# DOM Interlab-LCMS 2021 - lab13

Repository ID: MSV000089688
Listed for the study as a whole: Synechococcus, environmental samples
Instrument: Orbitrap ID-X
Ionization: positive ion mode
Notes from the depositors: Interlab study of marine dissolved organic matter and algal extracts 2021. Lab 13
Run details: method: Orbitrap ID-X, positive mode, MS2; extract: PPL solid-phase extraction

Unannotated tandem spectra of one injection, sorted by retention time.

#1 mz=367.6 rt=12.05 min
69.1 116
81.2 87
87.1 90
95.2 169
109.2 115
119.2 88
121.2 102
133.2 117
135.3 117
137.2 120
285.5 111
317.5 149
367.6 999
367.6 263

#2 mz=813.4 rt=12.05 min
95.2 41
239.5 70
313.6 999
314.6 256
465.7 59
539.8 150
540.8 60
552.1 367
553.1 271

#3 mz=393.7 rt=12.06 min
89.1 76
91.1 81
95.2 88
105.2 69
107.2 71
109.2 81
119.2 899
173.5 104
196.3 73
213.4 66
247.4 74
393.6 104
393.6 288
393.7 999

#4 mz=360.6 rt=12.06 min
81.2 514
83.2 529
95.2 449
109.2 798
123.2 965
125.2 363
133.2 309
169.3 438
187.3 999
189.3 329
201.3 457
265.5 417
293.5 267
311.5 948

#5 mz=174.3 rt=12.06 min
57.1 16
91.1 15
106.2 28
117.2 24
118.2 109
130.2 27
131.2 25
132.2 270
144.2 85
145.2 71
146.2 20
158.3 69
159.3 88
174.3 999

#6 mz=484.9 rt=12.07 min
71.2 218
85.2 239
89.1 999
133.2 634
177.3 227
229.4 109
273.5 102
313.6 166
327.5 157
467.8 699
468.8 233
484.7 113
484.8 107
484.9 207

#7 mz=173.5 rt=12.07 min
57.1 55
91.1 56
106.2 94
117.2 61
118.2 380
130.2 84
131.2 91
132.2 999
144.2 319
145.2 280
146.2 91
158.3 216
159.3 300

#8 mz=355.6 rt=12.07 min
69.1 58
83.2 220
95.2 104
99.1 206
101.2 148
109.2 215
123.2 92
125.1 61
143.2 140
151.3 88
199.3 999
255.4 377
299.5 176
355.6 226

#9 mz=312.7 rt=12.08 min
60.1 39
81.2 30
95.2 41
109.2 37
121.2 30
147.3 23
217.4 26
235.4 34
245.4 28
253.5 27
263.5 207
281.5 136
295.5 41
312.7 999

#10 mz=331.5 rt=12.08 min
81.2 25
95.2 28
109.2 32
143.2 25
254.5 29
264.5 35
271.4 30
282.5 124
283.4 28
299.5 43
316.5 31
331.5 44
331.5 999
331.6 23

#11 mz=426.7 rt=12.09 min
83.2 72
105.1 329
111.2 74
121.2 89
149.2 483
163.2 999
164.2 88
173.5 85
189.3 73
203.3 78
229.4 745
243.4 392
377.5 84
426.7 73

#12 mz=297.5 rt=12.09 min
69.1 197
81.2 280
95.2 334
97.2 223
113.2 213
121.2 259
125.2 199
135.3 206
195.4 849
237.4 321
247.4 180
265.4 999
279.5 183
283.5 759

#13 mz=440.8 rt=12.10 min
71.2 223
85.2 293
89.1 945
95.2 72
129.2 123
130.2 83
133.2 591
173.5 121
177.3 177
229.4 132
283.5 294
423.8 999
424.8 184
440.8 73

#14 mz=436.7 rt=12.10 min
81.2 466
89.1 603
95.2 659
107.2 497
109.2 442
109.2 473
123.2 427
135.3 426
159.3 440
171.3 497
173.5 776
239.4 999
241.4 432
389.6 443

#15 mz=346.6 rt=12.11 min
95.2 44
135.3 40
195.4 232
237.4 124
247.4 68
265.4 303
269.5 57
283.5 999
284.5 114
297.5 229

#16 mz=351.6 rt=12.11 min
71.2 73
81.2 42
85.2 68
89.1 301
95.2 53
109.2 41
133.2 139
135.3 37
173.5 49
195.3 136
319.5 61
335.6 296
351.6 999
351.6 90

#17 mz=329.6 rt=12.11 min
81.2 141
95.2 149
109.2 120
113.2 113
121.2 120
135.3 143
195.4 437
237.4 258
247.4 178
265.4 738
281.5 360
283.5 999
284.5 110
329.5 130

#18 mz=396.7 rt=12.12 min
71.2 274
85.2 253
89.1 999
95.2 62
130.2 86
133.2 603
173.5 74
173.5 67
177.3 113
229.4 104
239.4 333
352.5 76
379.7 917
380.7 197

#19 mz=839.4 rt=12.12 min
95.2 100
173.5 308
173.5 130
239.5 68
265.5 89
313.6 999
314.6 318
339.6 601
340.6 240
539.8 101
565.9 96
566.9 84
578.1 484
579.1 489

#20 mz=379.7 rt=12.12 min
71.2 89
89.1 326
109.2 71
109.2 89
133.2 185
169.3 143
195.3 95
213.4 377
250.3 76
347.6 116
361.6 75
379.6 73
379.6 72
379.6 999

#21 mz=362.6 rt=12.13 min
83.1 161
101.2 232
111.2 999
115.2 690
129.2 514
135.3 216
143.2 681
147.2 176
153.3 407
161.2 527
185.3 330
278.5 150
281.5 167
331.5 397

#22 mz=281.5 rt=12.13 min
57.1 196
81.2 162
95.2 188
109.2 158
133.2 180
135.3 161
137.2 203
147.3 156
203.4 263
221.4 278
249.4 198
249.4 999
263.5 227
281.5 423

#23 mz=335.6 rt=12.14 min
71.2 300
83.2 45
85.2 265
89.1 999
107.2 55
130.2 100
133.2 354
151.2 66
173.5 56
177.3 80
195.3 329
303.5 56
335.6 252
335.6 158

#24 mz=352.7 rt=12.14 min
71.2 233
83.2 62
85.2 266
89.1 999
90.2 44
107.2 56
133.2 391
151.2 65
177.3 99
195.3 514
229.4 59
335.6 801
336.6 165
352.6 59

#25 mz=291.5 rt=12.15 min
57.1 433
71.2 325
85.2 289
89.1 999
107.2 42
133.2 193
151.2 371

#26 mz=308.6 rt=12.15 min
71.2 295
85.2 304
89.1 999
107.2 51
130.2 99
133.2 308
151.2 962
173.5 89
229.4 46
277.5 42
291.5 482

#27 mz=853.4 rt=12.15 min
153.3 85
173.5 169
173.5 81
183.3 125
251.5 105
279.5 162
280.5 63
313.6 585
314.6 207
353.6 279
354.6 83
539.8 58
592.1 999
593.1 967

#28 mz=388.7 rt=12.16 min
81.2 311
95.2 390
109.2 323
261.4 254
289.5 466
293.5 219
293.5 443
303.5 494
307.6 412
321.5 832
321.6 999
339.6 321
353.6 520
357.6 403

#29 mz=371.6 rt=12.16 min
81.2 443
95.2 536
109.2 417
121.2 377
123.2 273
173.5 316
289.5 252
303.5 440
321.5 400
321.6 999
331.5 463
371.6 359
371.6 430
371.6 399

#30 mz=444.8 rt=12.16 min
89.1 467
95.2 326
109.2 406
121.2 360
133.2 264
133.2 263
165.3 410
177.3 336
315.5 409
316.5 856
397.6 240
397.7 260
400.7 428
428.7 999

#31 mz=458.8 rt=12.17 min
81.2 564
95.2 999
109.2 991
121.2 781
123.2 671
135.3 616
345.6 693
359.6 839
391.6 671
391.7 648
441.7 785
442.7 938
458.7 727
458.7 871

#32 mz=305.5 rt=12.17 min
105.2 60
119.2 319
133.2 122
143.2 55
161.3 219
245.4 190
255.4 54
273.5 999
274.5 76
305.5 126

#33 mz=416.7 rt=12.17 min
199.3 126
289.5 370
299.5 134
307.5 227
317.5 783
318.5 130
321.6 144
331.6 109
335.6 999
336.6 175
349.6 464
367.6 270
381.6 142
399.6 163

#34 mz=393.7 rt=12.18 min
89.1 44
93.2 32
95.2 34
109.2 35
145.2 37
159.2 34
195.3 66
301.5 40
315.5 37
319.5 43
361.6 48
393.6 34
393.6 122
393.7 999

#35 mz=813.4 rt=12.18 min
199.3 327
299.5 418
313.6 215
314.6 131
399.6 999
552.0 51
553.1 98
554.1 42

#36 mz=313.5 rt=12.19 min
95.2 69
109.2 63
165.3 99
165.3 68
207.3 359
217.4 64
235.4 79
245.4 72
249.4 999
263.5 344
281.5 395
281.5 160
299.5 78
313.5 108

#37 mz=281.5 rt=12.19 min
57.1 187
95.2 165
109.2 106
147.3 150
165.3 118
203.4 205
207.3 455
221.4 159
231.4 139
249.4 999
249.4 424
263.5 152
281.5 236
281.5 193

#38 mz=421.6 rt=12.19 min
73.1 122
147.1 939
148.1 131
149.2 99
173.5 129
203.2 118
221.3 334
222.3 169
257.4 212
321.5 503
322.5 999
323.5 117
373.6 94
382.5 112

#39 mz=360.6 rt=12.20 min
81.2 266
95.2 265
109.2 282
115.2 170
121.2 160
153.2 178
216.4 435
234.4 431
252.5 161
262.4 364
265.5 167
266.5 999
280.5 795
312.5 697

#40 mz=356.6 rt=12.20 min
81.2 45
89.1 178
93.2 73
95.2 46
107.2 40
109.2 58
121.2 417
133.2 109
139.2 58
165.3 361
227.4 999
228.4 126
289.5 44
307.5 55

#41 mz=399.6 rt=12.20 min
83.2 212
99.1 110
101.2 168
125.1 44
142.3 48
143.2 133
173.5 68
199.3 999
200.3 50
299.5 726
300.5 75
399.6 239

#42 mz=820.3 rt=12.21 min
147.1 72
173.5 80
321.5 157
421.7 999
422.7 329

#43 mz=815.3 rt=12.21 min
173.5 91
199.3 479
299.5 597
300.5 251
313.6 307
314.6 221
315.6 88
399.6 894
400.7 999
401.7 220
421.6 115
553.1 143
554.1 87
555.1 96

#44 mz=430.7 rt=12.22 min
81.2 443
95.2 553
109.2 386
173.5 405
199.3 566
299.5 680
303.5 967
311.6 370
331.6 385
335.6 425
349.6 978
363.6 883
381.6 999
399.6 804

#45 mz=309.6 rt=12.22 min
69.1 999
71.2 367
81.2 661
83.2 938
95.2 650
97.2 781
109.2 689
111.2 424
121.2 292
123.2 545
147.3 298
249.5 370
273.5 348
291.6 350

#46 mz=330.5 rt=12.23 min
135.3 99
169.3 999
170.3 65
173.5 84
186.3 118
229.4 358
235.4 62
246.4 197
263.5 273
270.5 250
281.5 228
295.5 60
299.5 69
330.5 78

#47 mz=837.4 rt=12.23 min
95.2 82
109.2 72
173.5 73
239.5 71
245.5 59
263.5 116
313.6 999
314.6 341
337.6 469
338.6 154
539.8 199
576.1 325
577.1 254
593.1 78

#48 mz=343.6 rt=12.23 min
67.1 309
81.2 999
95.2 818
109.2 569
121.2 288
129.2 802
133.2 317
135.3 357
215.4 851
233.4 721
241.4 940
265.5 682
295.5 339
311.5 871

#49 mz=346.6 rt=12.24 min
95.2 129
109.2 98
111.2 181
143.2 152
155.3 91
201.4 91
209.4 346
219.4 90
237.4 280
247.4 140
265.4 733
283.5 999
284.5 129
297.5 388

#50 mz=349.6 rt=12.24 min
69.1 106
81.2 143
83.2 125
89.1 103
95.2 157
109.2 137
123.2 112
275.5 114
291.6 128
299.5 106
317.5 235
349.5 108
349.6 481
349.6 999

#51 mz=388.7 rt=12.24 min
67.1 344
81.2 619
83.2 393
95.2 999
109.2 492
121.2 513
123.2 329
275.5 474
293.5 727
303.5 543
307.6 804
321.6 960
353.6 657
388.7 656

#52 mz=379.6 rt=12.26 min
95.2 157
109.2 122
119.2 107
121.2 117
133.2 135
173.5 94
195.3 149
243.4 277
244.4 453
250.3 133
347.6 136
379.6 181
379.6 999
379.7 139

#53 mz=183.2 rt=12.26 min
57.0 192
60.0 266
73.0 110
101.1 276
114.1 931
119.1 999
123.2 84
129.1 62
132.1 113
142.1 143
142.1 682
155.1 142
173.5 74
183.3 61

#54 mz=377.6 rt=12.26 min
69.1 46
81.2 43
89.1 51
95.2 61
109.2 42
121.2 87
139.2 88
149.2 47
185.3 54
243.4 999
273.4 76
345.5 50
377.6 240
377.6 102

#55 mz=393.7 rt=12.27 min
81.2 35
89.1 40
95.2 50
109.2 53
153.2 38
173.5 46
185.3 35
195.3 98
206.4 74
224.4 42
361.6 38
393.6 142
393.6 62
393.7 999

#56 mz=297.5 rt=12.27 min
81.2 232
83.1 193
93.2 182
95.2 338
107.2 190
109.2 240
111.2 768
121.2 251
135.3 170
209.4 776
237.4 406
247.4 201
265.4 999
283.5 674

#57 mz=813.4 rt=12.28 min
239.5 71
313.6 999
314.6 260
539.8 150
540.8 56
552.1 375
553.1 244

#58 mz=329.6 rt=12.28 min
81.2 157
95.2 203
109.2 174
111.2 288
135.3 218
169.3 987
186.3 180
209.4 437
229.4 460
237.4 252
246.4 334
265.4 838
270.5 314
283.5 999

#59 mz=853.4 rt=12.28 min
109.2 54
135.3 52
153.3 72
183.3 96
251.5 94
279.5 204
280.5 52
313.6 599
314.6 218
353.6 304
354.6 112
539.8 47
592.1 999
593.1 957

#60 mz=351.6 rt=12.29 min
81.2 29
95.2 39
109.2 43
119.2 23
121.2 31
147.3 21
173.5 25
291.5 24
301.5 32
319.5 49
319.6 23
333.6 27
351.6 999
351.6 148

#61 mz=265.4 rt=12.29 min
67.1 964
69.1 225
81.2 804
83.1 216
93.2 317
95.2 999
109.2 593
111.2 513
121.2 280
133.2 256
135.3 299
215.4 230
265.4 274
265.4 519

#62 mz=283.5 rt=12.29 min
67.1 283
81.2 359
93.2 263
95.2 606
107.2 435
109.2 268
111.2 820
121.2 286
135.3 274
209.4 999
237.4 498
265.4 877
283.5 344
283.5 397

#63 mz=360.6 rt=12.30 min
69.1 515
83.2 415
95.2 521
109.2 469
115.2 450
129.2 412
133.2 539
135.3 500
165.3 471
203.3 938
217.4 807
231.4 999
267.5 574
313.5 447

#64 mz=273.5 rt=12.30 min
95.2 150
105.2 101
121.2 106
131.2 105
133.2 158
145.2 105
153.2 487
161.3 244
171.3 171
173.5 107
227.4 103
245.4 154
273.4 247
273.5 999

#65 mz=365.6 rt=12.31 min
69.1 13
81.2 15
95.2 18
107.2 13
109.2 14
121.2 16
133.2 21
173.5 41
315.5 20
333.5 16
333.6 25
365.5 17
365.6 999
365.6 129

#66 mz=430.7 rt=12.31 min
81.2 125
95.2 150
109.2 156
121.2 130
303.5 480
313.5 114
331.6 749
332.6 126
345.6 96
349.6 999
350.6 147
363.6 559
381.6 454
395.7 114

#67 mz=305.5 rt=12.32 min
71.2 96
89.1 113
95.2 88
109.2 87
119.2 121
121.2 98
133.2 121
161.3 195
227.4 85
245.4 185
255.4 160
273.5 999
305.5 292
305.6 147

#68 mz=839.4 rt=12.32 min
95.2 78
109.2 71
173.5 82
173.5 87
313.6 999
314.6 300
339.6 649
340.6 181
539.8 138
540.8 108
565.9 90
578.1 406
579.1 488
583.8 145

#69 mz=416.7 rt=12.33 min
95.2 113
109.2 114
173.5 111
193.3 100
243.4 90
289.5 205
307.5 411
317.5 893
318.5 150
335.6 999
336.6 177
349.6 372
367.6 149
385.6 141

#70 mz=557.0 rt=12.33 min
89.1 999
115.2 182
133.2 852
133.2 178
173.3 392
173.5 518
177.3 185
371.6 875
372.6 239
540.0 175
541.0 182
556.8 213
557.0 389
557.0 253

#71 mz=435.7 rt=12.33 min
69.1 38
81.2 42
95.2 47
107.2 33
109.2 62
121.2 61
133.2 43
145.2 34
327.5 32
403.6 33
435.6 93
435.7 40
435.7 999
435.7 98

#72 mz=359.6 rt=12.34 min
83.2 540
95.2 458
109.2 376
111.2 361
125.2 421
189.3 625
203.3 570
215.4 441
233.4 385
261.4 395
265.5 999
279.5 467
297.5 818
311.5 765

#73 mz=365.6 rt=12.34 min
69.1 53
81.2 78
89.1 67
95.2 82
107.2 43
109.2 54
121.2 53
123.2 46
147.3 47
173.5 113
333.5 56
333.6 74
365.6 999
365.6 375

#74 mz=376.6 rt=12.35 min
69.1 133
83.2 274
97.2 181
111.2 279
125.2 319
139.2 173
139.2 192
143.2 135
157.2 210
189.3 999
203.3 672
217.4 348
335.6 319
345.6 300

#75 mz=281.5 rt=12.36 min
67.1 56
69.1 79
81.2 103
93.2 55
95.2 108
109.2 106
119.2 56
133.2 74
137.2 57
151.3 62
235.4 192
249.4 101
263.5 999
281.5 94

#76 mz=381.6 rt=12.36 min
81.2 59
95.2 99
107.2 64
109.2 89
121.2 76
135.3 66
137.2 85
173.5 98
299.5 74
317.5 64
331.6 71
349.6 106
381.6 999
381.6 174

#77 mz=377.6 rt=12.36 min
69.1 91
83.2 68
111.2 81
129.1 999
129.2 65
143.2 75
173.5 80
185.3 778
189.3 133
259.4 285
336.6 87
346.6 97
377.6 158
377.6 111

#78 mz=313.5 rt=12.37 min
69.1 55
81.2 63
95.2 52
109.2 50
147.3 48
217.4 92
227.4 50
235.4 170
245.4 92
263.5 999
264.5 73
281.5 151
295.5 45
299.5 61

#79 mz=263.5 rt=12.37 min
67.1 124
81.2 178
93.2 141
107.2 131
109.2 124
151.2 169
165.3 108
179.3 110
207.3 332
217.4 116
235.4 246
245.4 116
263.4 999
263.5 694

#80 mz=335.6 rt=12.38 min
69.1 122
81.2 100
89.1 89
95.2 142
109.2 201
121.2 86
123.2 110
157.3 99
233.4 90
275.5 89
303.5 80
317.6 140
335.6 999
335.6 330

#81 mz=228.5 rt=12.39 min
95.2 147
102.1 152
119.1 350
120.1 999
130.3 178
142.1 146
143.1 461
146.1 171
164.1 315
173.5 289
173.5 261
187.2 189
228.5 820
228.5 138

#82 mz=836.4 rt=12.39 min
95.2 85
109.2 51
239.5 61
245.5 82
263.5 111
279.5 42
309.5 51
313.6 999
337.6 332
539.8 174
563.8 96
576.1 407
592.1 156
593.1 146

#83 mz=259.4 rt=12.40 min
57.1 46
69.1 88
105.1 53
111.1 105
129.1 999
146.8 48
146.9 63
173.5 80
185.3 90
199.3 53
259.4 48
259.4 235
259.5 113
259.5 60

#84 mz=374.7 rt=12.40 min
81.2 417
83.2 294
95.2 495
109.2 942
123.2 510
187.3 780
201.3 345
215.4 320
279.5 663
293.5 237
307.5 260
325.6 999
357.6 226
374.7 254

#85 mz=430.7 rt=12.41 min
81.2 198
95.2 254
107.2 203
109.2 266
149.3 187
173.5 217
303.5 519
313.5 190
331.6 999
349.6 783
363.6 794
381.6 483
395.7 213
430.7 237

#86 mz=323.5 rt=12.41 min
69.1 69
81.2 62
95.2 77
109.2 74
207.3 58
217.4 64
235.4 419
263.5 528
264.5 57
291.5 999
292.5 100
305.6 59
323.5 60
323.6 64

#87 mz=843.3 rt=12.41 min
97.2 48
125.2 116
171.3 64
173.5 95
189.3 238
227.4 708
228.4 135
245.4 889
246.4 172
313.6 999
314.6 321
483.8 985
484.9 636
618.1 100

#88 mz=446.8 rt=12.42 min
95.2 229
109.2 257
121.2 209
167.3 235
173.5 231
181.3 210
223.4 209
227.4 355
241.4 218
347.6 256
365.6 999
366.6 257
397.7 642
411.7 229

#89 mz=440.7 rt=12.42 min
97.2 56
105.1 211
107.2 52
125.2 108
153.2 40
163.2 999
164.2 72
203.3 80
243.4 751
244.4 88

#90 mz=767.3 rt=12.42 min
87.1 115
89.1 416
121.2 102
131.2 99
133.2 638
173.5 196
177.3 187
191.3 87
247.5 275
291.5 425
292.5 93
750.2 401
751.3 242
767.3 999

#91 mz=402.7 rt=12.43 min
81.2 422
95.2 617
109.2 379
120.2 292
123.2 337
307.6 496
317.6 496
321.6 334
335.6 372
335.6 999
353.6 403
367.6 603
371.6 305
402.7 341
